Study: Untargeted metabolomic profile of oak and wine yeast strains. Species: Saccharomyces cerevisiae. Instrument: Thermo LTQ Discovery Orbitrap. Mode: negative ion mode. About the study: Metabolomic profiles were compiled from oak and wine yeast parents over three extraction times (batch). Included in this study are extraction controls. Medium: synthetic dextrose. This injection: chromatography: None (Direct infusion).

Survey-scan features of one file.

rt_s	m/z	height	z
30	295.265	2.5e4	-
30	87.503	2.3e4	-
31	145.105	2.5e4	-
32	137.028	2.0e6	-
32	304.870	1.2e5	-
32	699.866	4.5e4	-
32	350.871	4.3e4	-
32	75.963	2.5e4	-
33	317.656	2.7e4	-
33	220.981	3.9e4	-
34	60.993	1.0e5	-
34	262.878	4.0e4	-
34	211.914	3.4e4	-
34	143.108	3.0e4	-
34	486.017	4.4e4	-
34	302.891	4.0e4	-
34	118.943	2.9e4	-
35	680.294	4.3e4	-
35	783.101	4.2e4	-
35	145.099	3.3e4	-
36	258.922	3.2e4	-
37	262.879	3.2e4	-
37	96.985	2.8e4	-
39	216.005	4.5e4	-
39	699.859	3.9e4	-
40	234.933	3.0e4	-
41	322.884	3.8e4	-
41	173.958	3.0e4	-
